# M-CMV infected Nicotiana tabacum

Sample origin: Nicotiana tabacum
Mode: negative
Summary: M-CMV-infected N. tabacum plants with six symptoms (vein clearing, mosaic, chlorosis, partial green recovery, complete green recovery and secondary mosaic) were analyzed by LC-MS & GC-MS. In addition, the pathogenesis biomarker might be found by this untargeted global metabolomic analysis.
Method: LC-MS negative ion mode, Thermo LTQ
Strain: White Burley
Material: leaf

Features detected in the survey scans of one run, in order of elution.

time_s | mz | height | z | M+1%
14 | 266.9 | 7.8e2 | - | -
19 | 111.1 | 1.1e3 | - | -
21 | 222.2 | 7.5e2 | - | -
26 | 228.3 | 9.6e2 | - | -
33 | 382.7 | 4.9e3 | 1 | 9
33 | 405.1 | 2.1e3 | - | -
33 | 381.8 | 1.1e3 | - | -
33 | 246.8 | 7.6e2 | - | -
34 | 219.1 | 1.6e3 | - | -
34 | 596.4 | 1.5e3 | 1 | 22
34 | 638.3 | 1.3e3 | - | -
34 | 427.1 | 1.1e3 | - | -
34 | 216.2 | 7.4e2 | - | -
36 | 300.2 | 3.4e3 | - | -
37 | 351.0 | 5.6e3 | - | -
37 | 148.1 | 3.9e3 | - | -
37 | 328.9 | 3.7e3 | - | -
37 | 164.3 | 3.3e3 | - | -
37 | 271.0 | 5.8e3 | - | -
37 | 139.0 | 5.7e3 | - | -
37 | 588.6 | 5.7e3 | - | -
37 | 482.0 | 5.5e3 | - | -
37 | 303.0 | 5.5e3 | - | -
37 | 481.0 | 5.4e3 | - | -
37 | 477.9 | 5.0e3 | - | -
37 | 782.4 | 4.9e3 | - | -
37 | 385.9 | 4.9e3 | - | -
37 | 358.0 | 4.8e3 | - | -
37 | 241.0 | 4.5e3 | - | -
37 | 457.1 | 4.3e3 | - | -
37 | 425.0 | 4.3e3 | - | -
37 | 653.8 | 4.1e3 | - | -
37 | 277.0 | 4.1e3 | - | -
37 | 188.2 | 2.7e3 | - | -
38 | 384.9 | 5.8e3 | - | -
38 | 548.8 | 5.8e3 | - | -
38 | 514.8 | 5.7e3 | - | -
38 | 228.1 | 5.6e3 | - | -
38 | 168.9 | 5.6e3 | - | -
38 | 608.9 | 5.5e3 | - | -
38 | 550.8 | 5.2e3 | - | -
38 | 323.0 | 5.2e3 | - | -
38 | 407.0 | 5.1e3 | - | -
38 | 523.8 | 5.0e3 | - | -
38 | 462.0 | 5.0e3 | - | -
38 | 730.8 | 4.9e3 | - | -
38 | 688.3 | 4.8e3 | - | -
38 | 256.9 | 4.8e3 | - | -
38 | 281.0 | 4.8e3 | - | -
38 | 294.8 | 4.7e3 | - | -
38 | 431.0 | 4.7e3 | - | -
38 | 189.0 | 4.6e3 | - | -
38 | 477.0 | 4.5e3 | - | -
38 | 652.8 | 4.5e3 | - | -
38 | 381.0 | 4.5e3 | - | -
38 | 450.0 | 4.5e3 | - | -
38 | 725.7 | 4.3e3 | - | -
38 | 513.8 | 4.2e3 | - | -
38 | 380.2 | 4.2e3 | - | -
38 | 677.6 | 4.2e3 | - | -
38 | 432.0 | 4.1e3 | - | -
38 | 494.0 | 4.1e3 | - | -
38 | 630.7 | 4.1e3 | - | -
38 | 590.9 | 4.1e3 | - | -
38 | 593.0 | 4.1e3 | - | -
38 | 579.9 | 4.0e3 | - | -
38 | 546.6 | 4.0e3 | - | -
38 | 369.0 | 4.0e3 | - | -
38 | 666.9 | 3.9e3 | - | -
38 | 621.0 | 3.8e3 | - | -
38 | 693.8 | 3.6e3 | - | -
38 | 729.9 | 3.6e3 | - | -
38 | 577.9 | 3.6e3 | - | -
38 | 430.0 | 3.2e3 | - | -
38 | 484.0 | 3.2e3 | - | -
38 | 763.2 | 3.1e3 | - | -
38 | 844.5 | 3.1e3 | - | -
38 | 933.6 | 3.1e3 | - | -
38 | 957.5 | 2.8e3 | - | -
38 | 763.9 | 2.6e3 | - | -
38 | 398.8 | 5.9e3 | - | -
38 | 484.9 | 5.9e3 | - | -
38 | 684.1 | 5.8e3 | - | -
38 | 772.9 | 5.8e3 | - | -
38 | 675.4 | 5.7e3 | - | -
38 | 674.3 | 5.6e3 | - | -
38 | 308.1 | 5.5e3 | - | -
38 | 487.9 | 5.4e3 | - | -
38 | 570.9 | 5.2e3 | 1 | 57
38 | 528.8 | 5.2e3 | - | -
38 | 733.8 | 5.1e3 | - | -
38 | 658.7 | 5.0e3 | - | -
38 | 272.9 | 4.9e3 | - | -
38 | 601.0 | 4.9e3 | - | -
38 | 712.2 | 4.8e3 | - | -
38 | 522.0 | 4.8e3 | - | -
38 | 734.8 | 4.8e3 | - | -
38 | 529.9 | 4.8e3 | - | -
38 | 656.8 | 4.7e3 | - | -
38 | 689.4 | 4.7e3 | - | -
